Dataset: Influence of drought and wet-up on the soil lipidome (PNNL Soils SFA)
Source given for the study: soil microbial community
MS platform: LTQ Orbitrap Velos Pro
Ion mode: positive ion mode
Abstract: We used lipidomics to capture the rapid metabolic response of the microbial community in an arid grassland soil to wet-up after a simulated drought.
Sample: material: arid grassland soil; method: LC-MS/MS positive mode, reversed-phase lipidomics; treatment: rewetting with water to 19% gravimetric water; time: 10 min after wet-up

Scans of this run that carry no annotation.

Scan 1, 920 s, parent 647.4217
high: 479.316	535.392	591.460
mid: 423.256	628.755	629.628
low: 379.378	480.294	506.584	579.531	605.604	611.634

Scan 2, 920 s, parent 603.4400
high: 535.458
mid: 467.378	585.553
low: 350.289	351.286	353.363	409.335	411.306	465.386	479.367	517.510	533.529	534.822	547.429	584.687

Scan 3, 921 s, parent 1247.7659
high: 952.632	1099.780
mid: 556.408	733.560	839.559	846.619	1230.046
low: 692.540	714.681	861.618	1049.429	1071.709	1086.967	1098.659	1161.007	1162.025	1202.180	1211.581	1216.120	1229.403

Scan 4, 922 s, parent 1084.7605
high: 661.421	675.470
mid: 643.543	657.479	1066.834
low: 592.479	606.474	639.620	662.097	693.371	806.542	919.832	953.894	971.918	1040.865	1048.737	1052.878

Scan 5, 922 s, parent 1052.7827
high: 132.102
mid: 133.105
low: 118.009	127.908	156.950	179.812	218.999	355.100	415.186	459.875	465.061	511.330	525.764	552.401	603.071	670.574	726.534	756.140	827.003	837.383	912.647	994.705

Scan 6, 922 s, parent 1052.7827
high: 627.602	628.460	629.579	1034.776
mid: 609.523	610.532	611.531	1016.825
low: 692.545	726.547	921.708	939.924	949.529	981.889	983.668	984.861	998.677	1008.033	1008.818	1010.013	1015.650	1035.840

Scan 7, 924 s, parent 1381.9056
high: 1363.369	1363.987
mid: 1088.348	1119.007	1312.996	1349.258	1364.733
low: 726.776	859.861	866.538	881.277	899.693	951.890	1024.768	1027.838	1033.662	1039.960	1079.554	1295.240	1311.273	1323.349	1350.327

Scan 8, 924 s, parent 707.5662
high: 594.493
mid: 245.150	576.564	689.644
low: 227.118	358.293	463.446	481.414	538.604	566.587	639.396	671.637	679.573	688.763

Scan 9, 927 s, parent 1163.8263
high: 1145.984
mid: 1095.904	1127.932
low: 681.570	686.652	735.459	745.813	803.694	805.246	829.878	837.930	1019.972	1035.745	1049.485	1061.936	1088.019	1094.783	1100.068	1118.164	1119.417	1132.200	1147.352

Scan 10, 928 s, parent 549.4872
high: 481.334	531.491
mid: 251.240	299.229	341.171	413.218	425.288	530.570
low: 237.176	291.202	345.175	357.241	409.391	423.294	465.373	475.423	479.227	480.430	493.388	503.462	513.474	532.557

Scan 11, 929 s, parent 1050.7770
high: 627.510
mid: 609.578	1032.944
low: 496.506	575.414	591.378	628.285	630.334	641.527	676.628	794.677	836.783	838.878	844.758	901.748	919.897	933.593	951.875	981.158	1015.854	1018.965	1022.775

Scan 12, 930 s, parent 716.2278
high: 237.079	341.018	355.069
mid: 184.073	223.063	264.268	266.999	281.050	282.279	285.009	299.061	300.289	353.340	359.028	429.089	662.607	680.621
low: 147.066	149.045	225.042	265.252	698.634

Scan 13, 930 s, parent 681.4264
high: 625.382
mid: 569.362	647.478	663.632
low: 591.453	625.998	645.669	662.669

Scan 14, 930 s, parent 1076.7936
high: 139.119	405.098	519.004	519.408	537.270	604.497	609.401	656.578	1042.118
mid: 132.101	144.815	208.128	208.139	296.198	332.019	367.725	410.190	535.933	580.841

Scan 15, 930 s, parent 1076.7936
high: 627.455
mid: 609.454	1058.896
low: 591.518	657.534	963.942	1008.783	1040.931	1059.712

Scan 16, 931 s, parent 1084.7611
high: 661.430
mid: 643.511	1066.938
low: 592.367	625.510	647.475	675.509	679.629	901.797	919.846

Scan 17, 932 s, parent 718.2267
high: 237.079	355.069	357.067
mid: 164.092	184.073	223.064	238.079	239.076	281.051	283.050	341.016	342.017	343.015	356.069	359.030	361.027	371.098	429.087	430.090	431.085	663.612	681.626

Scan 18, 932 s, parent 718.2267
high: 431.072	669.226	683.130	699.697
mid: 355.135	357.117	371.178	373.071	429.089	430.091	445.171	446.132	447.191	521.164	653.257	668.498	681.674	700.630
low: 281.011	297.073	356.081	667.258

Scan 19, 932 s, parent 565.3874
high: 221.081	291.159	293.138	441.263	497.326	509.326	565.383
mid: 95.085	109.101	203.179	289.144	305.138	307.153	357.206	361.201	363.217	373.201	423.252	425.268	481.331	547.380	547.534

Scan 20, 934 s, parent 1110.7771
high: 643.494	661.476
mid: 1092.889
low: 592.539	625.521	657.440	675.471	945.846

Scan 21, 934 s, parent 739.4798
high: 720.739	721.676
mid: 681.707	693.674	703.691
low: 411.455	445.475	483.435	499.431	663.713	671.680	679.629	680.585	683.538	685.737	694.677	702.667	704.695	706.984	707.637	711.668	722.642

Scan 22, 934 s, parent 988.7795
high: 988.778
low: 111.044	115.075	143.070

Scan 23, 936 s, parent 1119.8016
high: 1101.827
mid: 1065.918	1083.825	1087.907	1090.977
low: 609.726	664.535	841.654	1006.743	1008.022	1031.909	1103.006

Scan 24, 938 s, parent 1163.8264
high: 1145.885
mid: 373.658	562.248	644.412	677.609	742.309	751.733	780.527	855.901	885.598	893.789	918.629	939.658	947.882	1001.853	1092.002	1104.074	1113.919	1121.099	1123.018	1128.034	1135.474

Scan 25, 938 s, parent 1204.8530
high: 1186.781
mid: 626.825	708.697	758.716	770.832	790.676	850.779	918.772	936.817	968.835	1129.034	1144.944	1161.017	1187.523
low: 328.267	580.470	680.520	740.552	776.564	902.607	904.759	1173.083

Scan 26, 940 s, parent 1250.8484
high: 1233.070
mid: 533.335	827.553	1164.152	1165.134	1218.942	1232.458	1233.987
low: 680.469	819.589	821.629	837.631	847.705	972.757	1034.889	1074.984	1148.752	1163.403	1175.068	1183.063	1207.016	1215.269

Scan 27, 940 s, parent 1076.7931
high: 627.440	1058.833
mid: 609.441	1059.904
low: 565.710	591.599	608.674	628.503	641.511	655.571	801.764	819.780	865.110	940.796	945.606	1007.805	1008.834	1023.084	1032.990	1033.925	1040.896	1044.918

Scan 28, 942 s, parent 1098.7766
high: 661.490	1080.981
mid: 643.416	671.573	689.656
low: 309.347	625.432	644.082	649.655	657.533	662.596	675.495	688.990	766.941	804.524	933.937	939.849	985.954	1062.806	1066.858	1080.364	1081.782

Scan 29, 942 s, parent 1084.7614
high: 661.462
mid: 643.466	1066.863
low: 592.396	625.485	629.476	647.405	657.482	662.243	679.601	870.974	901.813	919.836

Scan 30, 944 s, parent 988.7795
high: 988.777
low: 111.044	115.075	143.070

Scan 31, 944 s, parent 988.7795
high: 970.950

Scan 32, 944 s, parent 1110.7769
high: 661.449
mid: 643.453	1092.908
low: 592.447	625.478	657.426	662.400	675.568	679.610	927.927	945.913	1053.015	1075.034	1078.869

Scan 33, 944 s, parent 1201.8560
high: 1183.915
mid: 824.832	986.050	997.879	1070.023	1084.943	1144.051	1165.939	1170.063
low: 439.344	773.595	848.032	933.930	1015.969	1032.839	1057.282	1097.225	1123.911	1132.761	1141.942	1149.933	1184.922

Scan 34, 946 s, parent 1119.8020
high: 1101.846
mid: 665.641	841.623	1051.736	1083.727	1087.952	1102.949
low: 439.727	683.524	685.580	798.666	876.866	889.731	956.018	982.181	983.605	1017.866	1032.043	1062.150	1074.092	1076.130	1084.764

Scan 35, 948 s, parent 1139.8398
high: 1122.005
mid: 562.515	643.488	644.510	659.558	661.591	662.530	695.820	861.781	974.997
low: 347.343	712.682	853.945	854.814	917.850	961.021	1001.430	1027.863	1053.788	1064.132	1081.534	1123.037

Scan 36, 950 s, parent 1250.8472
high: 1164.852
mid: 135.961	149.959	173.797	244.013	312.059	343.787	445.292	460.047	590.657	621.571	684.356	868.597	1021.166	1163.867	1197.178	1210.467	1232.741

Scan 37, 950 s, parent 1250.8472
high: 1164.031	1165.079
mid: 1232.250	1232.944
low: 602.337	904.724	940.548	953.750	966.770	1026.797	1037.936	1102.899	1163.123	1192.976	1197.044	1200.085	1207.015	1215.017	1218.793	1225.355	1233.848	1235.801

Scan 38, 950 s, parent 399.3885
high: 244.184	245.215	258.225	287.259	288.224	302.376	316.318	343.240
mid: 135.098	190.224	203.153	204.156	216.159	217.185	243.190	259.291	276.256	289.335	300.262	301.299	317.302	381.339

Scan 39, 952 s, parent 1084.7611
high: 661.450
mid: 643.448	1066.781
low: 592.400	625.371	633.494	919.776

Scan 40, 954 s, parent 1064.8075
high: 627.470	1046.858
mid: 609.487
low: 582.139	591.453	614.429	756.663	758.442	899.274	932.536	933.835	990.893	1001.037	1006.846	1018.802	1020.936	1028.962	1033.678	1034.887	1045.876	1047.691	1050.165

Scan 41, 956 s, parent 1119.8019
high: 1101.869
mid: 673.586	841.409	1061.877	1075.949	1083.908
low: 822.624	1051.625	1085.052	1102.479

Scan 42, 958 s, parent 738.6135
high: 720.667
mid: 719.662	721.619
low: 380.398	411.352	549.579	597.722	624.517	678.579	679.615	680.591	693.639	701.740	702.669	703.604	705.586	706.695	710.708

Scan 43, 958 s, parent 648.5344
high: 630.529
mid: 250.174	478.397	507.547	592.466	606.622
low: 252.245	296.328	339.367	444.345	456.410	458.411	498.496	524.545	536.431	538.492	550.589	552.518	564.579	566.675	591.299	631.602

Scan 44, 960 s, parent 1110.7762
high: 661.461
mid: 643.443	1092.874
low: 592.485	625.433	675.524	679.493	927.781	945.733

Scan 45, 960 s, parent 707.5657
high: 594.543	608.606
mid: 231.164	344.283	477.468	576.537	590.605	607.981	689.667
low: 227.187	495.470	580.617	595.321	619.567	633.608	639.516	647.573	649.632	665.642	671.753	679.647	688.693

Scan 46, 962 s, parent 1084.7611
high: 661.453
mid: 643.421	1066.834
low: 592.489	625.452	919.886

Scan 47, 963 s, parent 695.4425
high: 527.255	535.296	583.318	591.359	639.380
mid: 347.176	453.182	471.192	479.233	509.245	647.421
low: 237.149	403.205	415.133	439.204	459.265	474.289	480.239	495.264	536.302	565.304	695.436

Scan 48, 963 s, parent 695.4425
high: 639.466	647.510
mid: 677.614
low: 565.343	583.363	621.549	676.799

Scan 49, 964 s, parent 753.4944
high: 735.691
mid: 648.693	649.696	666.705	707.701	708.725	717.647	734.720	736.779
low: 441.275	514.384	515.453	630.747	647.733	667.726	692.670	693.623	695.548	706.693	710.766	711.873	721.763

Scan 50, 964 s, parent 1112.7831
high: 644.479	662.516	663.486	1094.864
mid: 643.375	645.479	661.500
low: 592.662	593.432	594.407	625.481	626.510	627.561	664.202	680.614	681.540	929.916	947.890	1076.880	1095.549

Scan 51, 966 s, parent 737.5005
high: 719.648
mid: 701.676	718.686
low: 411.381	595.499	596.626	622.482	623.570	624.678	637.576	645.750	647.678	669.570	677.624	679.665	681.629	691.728	692.813	700.735	705.840	709.655	720.515

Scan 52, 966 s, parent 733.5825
high: 620.587
mid: 231.142	344.300	503.492	602.609	634.618	715.664
low: 213.164	521.511	616.574	619.674	621.198	634.006	659.758	705.601	714.684

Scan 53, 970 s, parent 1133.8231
high: 1117.021
mid: 987.995	1077.059	1090.957	1098.823
low: 627.455	683.590	684.646	733.671	774.810	839.671	840.610	874.538	969.927	986.988	1011.915	1066.765	1078.745	1088.946	1099.591	1103.094	1118.350

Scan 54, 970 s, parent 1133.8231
high: 1116.128
mid: 968.543	986.887	1089.973	1098.025	1115.423

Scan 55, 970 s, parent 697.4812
high: 679.754	680.542
mid: 641.488	648.639	649.534	678.684
low: 585.451	623.251	634.555	640.557	647.646	660.733	661.668	681.490

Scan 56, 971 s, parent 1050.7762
high: 627.521
mid: 609.482	1032.919
low: 558.485	591.432	645.607	901.970	919.791

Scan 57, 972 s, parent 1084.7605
high: 661.449
mid: 629.421	643.449	647.448	1066.832
low: 578.356	592.390	625.408	648.234	679.554	901.920	919.909	1041.096	1048.780	1052.934

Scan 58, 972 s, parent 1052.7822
high: 201.123	493.400	494.402	495.405	579.490	592.388	610.399	611.407
mid: 173.128	231.171	296.197	297.199	314.204	396.381	397.386	398.246	425.380	497.315	580.495	593.391	607.492	609.396

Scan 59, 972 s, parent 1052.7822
high: 628.481	629.445	1034.778
mid: 609.396	610.466	611.441	627.455
low: 558.453	559.431	560.514	592.430	593.509	903.797	921.758	939.802

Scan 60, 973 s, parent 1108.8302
high: 609.396
mid: 99.851	111.100	142.862	244.860	284.051	397.243	427.288	430.207	438.386	478.301	493.399	496.307	578.489	591.388	606.479	627.407	864.504	1024.880

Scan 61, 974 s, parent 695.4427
high: 639.457	647.513
mid: 583.368	676.686	677.646
low: 367.319	565.367	603.640	621.509	637.660	659.730

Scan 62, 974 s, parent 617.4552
high: 549.422
mid: 409.317	481.366	493.371	599.549
low: 353.348	425.309	477.371	531.444	533.475	547.492	550.189	598.867

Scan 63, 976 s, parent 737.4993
high: 582.524	719.614
mid: 227.165	255.155	595.563	596.518	701.630	718.644
low: 256.118	380.348	411.472	439.320	556.521	557.697	564.526	574.654	575.600	606.492	679.599	691.641	700.604	720.607
